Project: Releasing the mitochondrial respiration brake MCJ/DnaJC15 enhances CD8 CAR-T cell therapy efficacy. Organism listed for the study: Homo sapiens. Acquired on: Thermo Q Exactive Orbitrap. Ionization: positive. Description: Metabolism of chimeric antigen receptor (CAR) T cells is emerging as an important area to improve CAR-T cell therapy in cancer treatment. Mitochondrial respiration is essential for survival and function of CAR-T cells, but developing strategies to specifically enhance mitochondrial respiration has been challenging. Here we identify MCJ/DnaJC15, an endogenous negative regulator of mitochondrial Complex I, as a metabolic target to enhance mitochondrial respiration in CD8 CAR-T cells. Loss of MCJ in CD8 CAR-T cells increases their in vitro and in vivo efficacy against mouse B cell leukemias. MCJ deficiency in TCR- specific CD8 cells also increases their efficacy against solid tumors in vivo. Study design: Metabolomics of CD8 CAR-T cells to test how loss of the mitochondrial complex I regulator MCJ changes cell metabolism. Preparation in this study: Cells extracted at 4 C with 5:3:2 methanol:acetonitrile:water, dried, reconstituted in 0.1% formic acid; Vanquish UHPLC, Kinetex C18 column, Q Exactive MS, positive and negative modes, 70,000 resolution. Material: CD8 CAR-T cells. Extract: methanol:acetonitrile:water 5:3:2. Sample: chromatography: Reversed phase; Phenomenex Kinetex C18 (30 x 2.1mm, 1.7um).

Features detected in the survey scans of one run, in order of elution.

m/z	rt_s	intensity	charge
121.966	54	1.5e5	-
838.631	54	1.5e5	1
153.139	54	1.5e5	1
141.139	54	1.5e5	-
449.348	54	1.4e5	1
758.222	54	1.4e5	1
112.896	54	1.4e5	-
782.567	54	1.3e5	-
113.107	54	1.3e5	-
328.321	54	1.3e5	1
139.123	54	1.3e5	-
109.076	54	1.3e5	-
102.091	54	1.3e5	-
124.087	54	1.3e5	-
137.046	54	1.2e5	-
118.086	54	1.2e5	-
800.557	54	1.2e5	1
184.907	54	1.1e5	-
800.616	54	1.1e5	1
273.167	54	1.1e5	-
190.912	54	1.1e5	-
114.066	54	1.0e5	-
840.646	54	1.0e5	1
748.583	54	9.8e4	1
342.337	54	9.7e4	1
747.572	54	9.5e4	-
482.312	54	9.5e4	1
233.915	54	8.7e4	-
146.118	54	8.3e4	-
315.017	54	8.3e4	-
851.640	54	8.2e4	-
158.998	54	8.0e4	-
277.105	54	7.9e4	-
734.570	54	7.9e4	1
184.073	54	7.7e4	-
165.077	54	7.6e4	-
808.582	54	7.4e4	1
155.154	54	7.3e4	-
479.359	54	7.3e4	-
264.845	54	7.3e4	-
235.913	54	7.1e4	-
168.933	54	7.1e4	-
292.202	54	6.9e4	-
87.734	54	6.6e4	-
137.107	54	6.6e4	-
223.075	54	6.6e4	-
232.896	54	6.4e4	-
248.870	54	6.4e4	-
173.071	54	6.4e4	-
394.874	54	6.4e4	-
852.589	54	6.4e4	-
304.300	54	6.3e4	-
701.409	54	6.3e4	1
798.599	54	6.1e4	1
356.352	54	6.1e4	-
121.076	54	6.0e4	-
789.468	54	6.0e4	1
131.962	54	5.9e4	-
157.133	54	5.8e4	-
123.092	54	5.8e4	-
321.131	54	5.8e4	-
462.861	54	5.7e4	-
115.087	54	5.7e4	-
147.091	54	5.7e4	-
834.600	54	5.6e4	1
822.636	54	5.6e4	-
798.541	54	5.6e4	-
796.620	54	5.5e4	1
174.938	54	5.5e4	-
122.096	54	5.5e4	-
150.128	54	5.4e4	-
94.065	54	5.4e4	-
97.076	54	5.4e4	-
129.138	54	5.3e4	-
100.076	54	5.3e4	-
494.809	54	5.3e4	-
409.183	54	5.3e4	-
365.157	54	5.3e4	-
774.636	54	5.2e4	1
453.167	54	5.2e4	-
125.107	54	5.1e4	-
112.087	54	5.1e4	-
151.123	54	5.1e4	-
370.368	54	5.0e4	-
155.118	54	4.8e4	-
184.181	54	4.8e4	-
139.087	54	4.8e4	-
162.103	54	4.8e4	-
108.081	54	4.8e4	-
165.139	54	4.7e4	-
637.494	54	4.7e4	-
410.847	54	4.7e4	-
161.107	54	4.6e4	-
215.125	54	4.6e4	-
143.118	54	4.5e4	-
132.003	54	4.5e4	-
159.149	54	4.5e4	-
772.585	54	4.4e4	1
770.604	54	4.4e4	-
88.112	54	4.4e4	-
794.603	54	4.3e4	-
119.060	54	4.3e4	-
148.087	54	4.3e4	-
894.561	54	4.3e4	-
183.149	54	4.2e4	-
124.922	54	4.2e4	-
744.590	54	4.2e4	1
146.969	54	4.1e4	-
797.586	54	4.1e4	-
133.076	54	4.1e4	-
354.285	54	4.0e4	-
842.660	54	4.0e4	-
824.650	54	4.0e4	-
470.312	54	4.0e4	-
270.242	54	4.0e4	-
160.996	54	3.9e4	-
223.048	54	3.9e4	-
136.062	54	3.9e4	-
331.209	54	3.9e4	-
453.209	54	3.9e4	-
170.071	54	3.8e4	-
326.887	54	3.8e4	-
864.647	54	3.7e4	-
289.141	54	3.7e4	-
284.331	54	3.7e4	-
252.894	54	3.7e4	-
449.324	54	3.7e4	-
267.101	54	3.7e4	-
822.598	54	3.6e4	1
266.842	54	3.6e4	-
153.102	54	3.6e4	-
173.078	54	3.5e4	-
630.618	54	3.5e4	1
314.184	54	3.5e4	-
118.122	54	3.5e4	-
147.055	54	3.5e4	-
160.006	54	3.5e4	-
412.199	54	3.5e4	-
161.071	54	3.4e4	-
213.006	54	3.4e4	-
520.508	54	3.4e4	-
152.959	54	3.4e4	-
166.951	54	3.4e4	-
90.065	54	3.4e4	-
780.589	54	3.4e4	-
175.087	54	3.3e4	-
773.494	54	3.3e4	-
305.157	54	3.3e4	-
164.935	54	3.2e4	-
158.154	54	3.2e4	-
758.570	54	3.1e4	-
171.092	54	3.1e4	-
497.236	54	3.1e4	-
332.331	54	3.1e4	-
298.346	54	3.1e4	-
257.128	54	3.0e4	-
798.637	54	3.0e4	-
193.986	54	2.9e4	-
149.107	54	2.9e4	-
705.131	54	2.8e4	-
160.133	54	2.8e4	-
136.112	54	2.8e4	-
134.071	54	2.8e4	-
209.095	54	2.8e4	-
90.408	54	2.8e4	-
562.796	54	2.7e4	-
339.289	54	2.7e4	-
756.551	54	2.7e4	-
135.117	54	2.7e4	-
354.337	54	2.6e4	-
732.554	54	2.6e4	-
375.214	54	2.6e4	-
496.340	54	2.5e4	-
194.118	54	2.5e4	-
860.614	54	2.5e4	-
133.960	54	2.4e4	-
165.102	54	2.4e4	-
270.315	54	2.4e4	-
268.868	54	2.3e4	-
177.020	54	2.3e4	-
287.089	54	2.3e4	-
181.988	54	2.3e4	-
794.567	54	2.2e4	-
694.616	54	2.2e4	-
84.508	54	2.2e4	-
475.325	54	2.1e4	-
84.843	54	2.1e4	-
832.663	54	1.9e4	-
718.574	54	1.9e4	-
731.606	54	1.9e4	-
866.662	54	1.8e4	-
434.312	54	1.7e4	-
368.352	54	6.1e4	-
730.573	54	5.3e4	1
812.670	54	5.3e4	-
824.556	54	4.9e4	1
84.732	54	3.3e4	-
812.554	54	2.4e4	-
271.188	54	1.9e4	-
310.021	54	1.7e4	-
